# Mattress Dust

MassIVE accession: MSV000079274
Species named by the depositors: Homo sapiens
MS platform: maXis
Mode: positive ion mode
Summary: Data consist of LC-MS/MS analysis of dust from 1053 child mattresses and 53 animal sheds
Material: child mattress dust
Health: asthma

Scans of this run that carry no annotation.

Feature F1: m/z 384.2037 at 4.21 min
384.203 100
384.701 54

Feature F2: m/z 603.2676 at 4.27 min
209.049 4
227.058 41
228.063 12
245.069 68
246.071 9
263.080 44
264.082 6
415.163 100
416.166 24
417.168 7

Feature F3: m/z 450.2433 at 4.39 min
133.087 5
144.075 4
166.090 4
177.111 10
447.229 7
447.728 5
450.243 100

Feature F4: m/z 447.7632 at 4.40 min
133.085 100
144.077 41
177.110 59
189.045 33
207.054 34
233.066 40
240.115 39
262.117 36
425.220 38

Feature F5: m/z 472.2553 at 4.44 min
133.086 8
144.076 11
177.111 5
469.251 8
469.749 13
472.255 100

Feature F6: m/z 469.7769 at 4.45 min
133.086 100
144.079 70
166.090 38
177.112 94
221.138 39
233.071 50
447.242 36

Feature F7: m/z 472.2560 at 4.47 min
133.084 6
177.112 7
188.101 5
218.097 5
472.256 100

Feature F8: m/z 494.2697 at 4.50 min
133.085 4
144.075 7
177.113 4
491.263 5
491.760 5
494.269 100

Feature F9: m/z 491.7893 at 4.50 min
133.085 85
144.074 54
166.090 21
177.114 100
218.095 23
221.133 22
233.069 32
277.101 28
331.155 20
469.249 28

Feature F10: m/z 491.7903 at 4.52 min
133.084 61
144.074 100
166.087 73
287.147 50

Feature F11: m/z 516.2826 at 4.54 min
133.087 3
144.075 5
166.090 4
177.110 6
188.107 3
513.274 4
513.775 2
516.281 100

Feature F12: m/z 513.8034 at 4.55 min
133.085 86
144.076 100
166.090 61
177.111 92
188.103 28
221.138 25
262.124 44
277.095 48
375.198 46
491.260 30

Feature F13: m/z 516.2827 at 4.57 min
133.085 5
144.074 9
177.111 7
513.277 7
513.773 5
516.282 100

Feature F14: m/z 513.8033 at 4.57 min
133.084 75
144.075 89
166.088 48
177.113 100

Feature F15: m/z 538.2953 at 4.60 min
133.086 5
134.090 2
144.076 5
166.087 3
177.112 5
188.100 3
199.097 3
535.286 5
535.791 7
538.295 100

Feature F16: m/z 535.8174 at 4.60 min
102.066 19
133.086 74
144.077 100
166.089 65
177.110 96
218.097 20
221.136 31
240.115 28
243.120 25
513.272 25

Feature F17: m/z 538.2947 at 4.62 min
133.086 9
144.078 5
177.110 6
221.141 4
538.295 100

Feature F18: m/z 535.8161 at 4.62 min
133.087 100
144.077 50
177.112 91
188.102 35
240.118 52

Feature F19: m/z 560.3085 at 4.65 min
133.088 6
144.077 6
166.089 3
177.110 4
188.101 3
375.202 2
557.303 4
557.800 3
558.308 2
560.309 100

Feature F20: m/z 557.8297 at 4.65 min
133.085 81
144.076 100
166.089 64
177.112 66
178.112 22
188.102 18
210.110 17

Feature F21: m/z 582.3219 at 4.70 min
133.086 6
144.078 5
188.097 5
221.140 6
579.312 4
579.820 4
582.321 100

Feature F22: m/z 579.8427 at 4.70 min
133.085 89
144.075 100
166.090 81
177.110 66
188.102 98

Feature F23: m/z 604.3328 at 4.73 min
133.084 5
144.075 5
166.089 6
177.110 8
221.136 4
601.816 4
604.332 100

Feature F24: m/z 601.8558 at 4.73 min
131.065 25
133.085 77
144.076 100
166.089 60
177.111 79
178.118 31
221.140 39

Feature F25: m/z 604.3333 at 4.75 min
133.087 5
144.078 12
166.089 9
601.832 6
604.333 100

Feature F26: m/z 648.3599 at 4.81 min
133.087 6
144.077 8
166.088 5
177.110 6
188.104 4
210.121 4
221.133 4
645.350 5
645.856 4
648.359 100

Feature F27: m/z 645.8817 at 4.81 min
133.085 100
144.076 51
166.092 54
177.112 48
188.100 26
210.115 23
221.140 21

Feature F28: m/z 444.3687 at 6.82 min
95.086 9
99.044 17
109.101 11
133.101 9
245.226 19
263.236 15
307.263 100
308.265 25
325.273 17
444.367 49

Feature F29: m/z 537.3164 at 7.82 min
146.982 9
185.114 28
186.117 6
249.087 6
365.166 4
393.201 23
394.205 5
449.264 6
450.265 2
537.316 100

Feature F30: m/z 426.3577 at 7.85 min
95.086 4
99.045 3
109.102 8
147.118 3
175.150 2
307.264 100
308.266 23
426.357 22

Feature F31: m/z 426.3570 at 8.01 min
109.100 4
121.101 5
151.149 5
307.263 100
308.265 17
322.309 9
323.310 5
426.358 15

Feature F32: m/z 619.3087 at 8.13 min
499.362 10
500.359 5
619.309 100

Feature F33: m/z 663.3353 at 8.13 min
543.382 4
661.396 6
663.336 100

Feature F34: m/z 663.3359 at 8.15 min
543.388 7
563.395 3
661.451 4
663.334 100

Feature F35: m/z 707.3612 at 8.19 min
607.418 6
707.362 100

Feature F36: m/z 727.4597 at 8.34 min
727.458 100

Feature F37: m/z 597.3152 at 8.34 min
133.084 5
177.112 7
221.134 5
595.380 100
597.318 9

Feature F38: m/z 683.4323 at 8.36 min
683.434 100

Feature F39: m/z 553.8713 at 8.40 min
144.075 3
177.115 3
186.087 2
377.214 3
551.355 100
552.359 41

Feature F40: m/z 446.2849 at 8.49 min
133.086 11
283.262 21
284.264 11
444.332 8
446.283 100

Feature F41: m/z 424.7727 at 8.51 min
309.279 61
310.279 4
324.325 100
325.329 12
385.176 5
424.774 5

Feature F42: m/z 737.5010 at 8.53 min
133.089 1
737.501 100

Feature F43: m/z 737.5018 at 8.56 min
737.500 100

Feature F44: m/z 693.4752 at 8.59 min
693.475 100

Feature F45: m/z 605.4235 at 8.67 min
605.423 100

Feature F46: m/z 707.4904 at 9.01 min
707.492 100

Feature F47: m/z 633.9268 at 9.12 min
133.085 83
144.074 34
166.090 37
175.097 33
177.110 100
188.100 47
289.160 33
333.185 60
377.212 51
385.249 34

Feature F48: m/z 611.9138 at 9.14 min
133.086 76
144.078 63
166.090 48
177.112 100
188.105 47
221.141 45
283.256 30
289.160 33
333.189 48
377.212 53

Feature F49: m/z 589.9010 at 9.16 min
133.086 88
144.077 65
166.089 40
177.112 100
188.104 63
210.115 33
221.138 71
333.187 65
377.216 79
569.308 32

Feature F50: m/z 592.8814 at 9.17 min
144.075 6
177.115 9
188.103 5
333.187 10
377.213 9
457.333 4
591.372 6
592.881 100

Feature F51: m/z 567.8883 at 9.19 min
133.084 54
144.075 100
166.089 48
177.111 94
199.116 31
221.137 41
289.159 34
333.186 59
377.216 37
421.239 39

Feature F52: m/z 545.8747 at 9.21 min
133.085 95
144.076 72
166.089 45
177.114 100
188.101 43
333.189 53
375.195 34
377.214 38
421.239 23
526.288 26

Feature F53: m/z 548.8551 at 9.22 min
133.085 5
144.076 5
166.088 4
177.111 5
188.102 4
333.189 4
421.235 3
525.298 3
546.390 4
548.854 100

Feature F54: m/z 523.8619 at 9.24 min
133.086 100
144.075 60
177.113 39
188.101 25
221.140 22
283.260 47
289.160 31
333.185 48
375.201 26
377.214 36

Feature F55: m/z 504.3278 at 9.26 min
133.086 11
144.078 5
166.089 4
177.112 6
289.165 5
333.188 10
334.193 5
471.338 4
501.822 4
504.327 100

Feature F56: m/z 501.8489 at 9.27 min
133.086 100
144.076 44
166.089 44
177.111 77
221.141 34
289.162 37
333.189 62
377.212 46
421.237 35
481.271 30

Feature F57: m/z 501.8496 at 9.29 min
133.086 95
144.079 67
166.090 60
177.111 100
178.118 24
333.190 72
375.198 29
377.211 38
419.225 22
481.260 25

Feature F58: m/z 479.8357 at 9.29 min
133.084 100
144.076 59
166.090 39
177.110 85
221.140 42
289.163 33
333.187 58
377.210 76
421.239 27
463.256 36

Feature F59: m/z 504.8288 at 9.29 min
133.088 8
166.089 6
199.091 6
221.131 8
377.217 7
463.249 6
503.326 6
504.829 100

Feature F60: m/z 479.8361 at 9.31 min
133.086 100
144.076 51
177.112 98
217.104 23
221.137 24
289.163 25
333.188 85
377.214 57
419.226 27
463.249 38
